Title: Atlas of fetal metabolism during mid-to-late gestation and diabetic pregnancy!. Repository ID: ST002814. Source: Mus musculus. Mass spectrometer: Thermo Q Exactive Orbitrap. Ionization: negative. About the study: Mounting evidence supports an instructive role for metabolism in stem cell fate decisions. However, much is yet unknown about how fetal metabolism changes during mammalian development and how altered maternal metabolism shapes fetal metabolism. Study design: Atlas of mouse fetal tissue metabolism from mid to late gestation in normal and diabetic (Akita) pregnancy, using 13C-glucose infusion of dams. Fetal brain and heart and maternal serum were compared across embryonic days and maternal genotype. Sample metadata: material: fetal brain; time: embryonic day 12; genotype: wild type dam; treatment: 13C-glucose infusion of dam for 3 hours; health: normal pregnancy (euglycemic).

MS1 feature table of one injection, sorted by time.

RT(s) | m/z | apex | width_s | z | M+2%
415 | 177.039 | 5.4e4 | 16 | - | -
415 | 229.081 | 5.4e4 | 32 | - | -
415 | 431.101 | 4.8e4 | 16 | - | -
415 | 143.033 | 4.7e4 | 59 | - | -
415 | 375.112 | 4.0e4 | 16 | - | -
415 | 398.096 | 3.6e4 | 13 | - | -
415 | 383.098 | 2.9e4 | 13 | - | -
415 | 343.049 | 2.9e4 | 16 | - | -
415 | 144.065 | 1.7e4 | 19 | - | -
418 | 282.050 | 1.6e5 | 13 | - | -
418 | 521.030 | 1.5e5 | 13 | - | -
418 | 190.030 | 1.5e5 | 23 | - | -
418 | 306.085 | 1.0e5 | 16 | - | -
418 | 231.097 | 8.0e4 | 34 | - | -
418 | 646.045 | 7.9e4 | 13 | - | -
418 | 317.064 | 7.6e4 | 13 | - | -
418 | 443.119 | 7.2e4 | 19 | - | -
418 | 396.016 | 6.5e4 | 10 | - | -
418 | 585.121 | 5.2e4 | 25 | - | -
418 | 302.071 | 4.7e4 | 13 | - | -
418 | 327.085 | 3.5e4 | 38 | - | -
418 | 299.967 | 3.5e4 | 19 | - | -
418 | 184.951 | 2.9e4 | 93 | - | -
418 | 94.991 | 2.9e4 | 183 | - | -
418 | 205.070 | 2.6e4 | 16 | - | -
418 | 507.147 | 2.4e4 | 13 | - | -
421 | 222.060 | 2.4e5 | 25 | 1 | -
421 | 320.063 | 1.7e5 | 58 | - | -
421 | 155.008 | 8.6e4 | 22 | - | -
421 | 168.041 | 7.6e4 | 25 | - | -
421 | 292.071 | 4.1e4 | 16 | - | -
421 | 233.029 | 2.3e4 | 13 | - | -
421 | 261.148 | 2.3e4 | 242 | - | -
424 | 756.148 | 7.1e4 | 18 | - | -
424 | 329.122 | 4.7e4 | 68 | - | -
424 | 314.017 | 4.0e4 | 34 | - | -
427 | 999.104 | 1.5e5 | 18 | - | -
427 | 347.074 | 9.0e4 | 18 | - | -
427 | 106.979 | 8.8e4 | 9 | - | -
427 | 207.988 | 8.5e4 | 31 | - | -
427 | 811.584 | 6.4e4 | 12 | - | -
427 | 128.006 | 6.4e4 | 21 | - | -
427 | 205.034 | 5.2e4 | 21 | - | -
427 | 198.006 | 4.9e4 | 40 | - | -
427 | 149.985 | 4.6e4 | 21 | - | -
427 | 936.596 | 4.4e4 | 12 | - | -
427 | 874.591 | 3.1e4 | 12 | - | -
427 | 88.002 | 3.0e4 | 111 | - | -
430 | 631.136 | 1.9e5 | 15 | - | -
430 | 330.074 | 7.9e4 | 31 | - | -
430 | 80.963 | 7.1e4 | 360 | - | -
430 | 242.077 | 6.7e4 | 44 | - | -
430 | 152.994 | 5.3e4 | 18 | - | -
430 | 81.951 | 5.3e4 | 21 | - | -
430 | 128.000 | 4.8e4 | 18 | - | -
430 | 254.032 | 4.6e4 | 40 | - | -
430 | 253.012 | 4.2e4 | 15 | - | -
430 | 197.974 | 3.9e4 | 24 | - | -
430 | 78.957 | 3.7e4 | 12 | - | -
430 | 304.033 | 3.6e4 | 18 | - | -
430 | 110.023 | 2.8e4 | 46 | - | -
433 | 123.995 | 2.1e5 | 18 | - | -
433 | 249.066 | 1.4e5 | 21 | - | -
433 | 343.080 | 1.2e5 | 34 | - | -
433 | 299.099 | 9.9e4 | 21 | - | -
433 | 226.047 | 9.9e4 | 21 | - | -
433 | 125.986 | 9.8e4 | 21 | - | -
433 | 249.010 | 9.5e4 | 15 | - | -
433 | 167.995 | 8.4e4 | 28 | - | -
433 | 304.069 | 7.8e4 | 31 | - | -
433 | 249.123 | 7.4e4 | 18 | - | -
433 | 270.027 | 7.0e4 | 21 | - | -
433 | 272.043 | 7.0e4 | 31 | - | -
433 | 248.915 | 6.9e4 | 15 | - | -
433 | 302.099 | 5.2e4 | 18 | - | -
433 | 126.998 | 5.1e4 | 18 | - | -
433 | 249.074 | 4.6e4 | 15 | - | -
433 | 93.971 | 4.2e4 | 18 | - | -
433 | 220.145 | 3.3e4 | 55 | - | -
433 | 157.060 | 3.2e4 | 65 | - | -
433 | 205.158 | 2.8e4 | 34 | - | -
433 | 237.132 | 2.5e4 | 25 | - | -
433 | 112.997 | 2.2e4 | 18 | - | -
433 | 182.996 | 2.2e4 | 47 | - | -
433 | 112.038 | 2.2e4 | 28 | - | -
436 | 387.163 | 2.0e5 | 18 | - | -
436 | 755.132 | 1.4e5 | 22 | - | -
436 | 315.048 | 1.3e5 | 28 | - | -
436 | 182.936 | 9.7e4 | 34 | - | -
436 | 262.055 | 6.3e4 | 34 | - | -
436 | 334.043 | 5.6e4 | 28 | - | -
436 | 404.111 | 4.1e4 | 21 | - | -
436 | 341.148 | 3.7e4 | 22 | - | -
436 | 246.960 | 3.7e4 | 43 | - | -
436 | 790.121 | 2.5e4 | 19 | - | -
439 | 471.067 | 2.4e5 | 28 | 1 | -
439 | 142.997 | 1.9e5 | 28 | - | -
439 | 255.075 | 1.4e5 | 16 | - | -
439 | 88.030 | 1.2e5 | 19 | - | -
439 | 175.084 | 1.2e5 | 16 | - | -
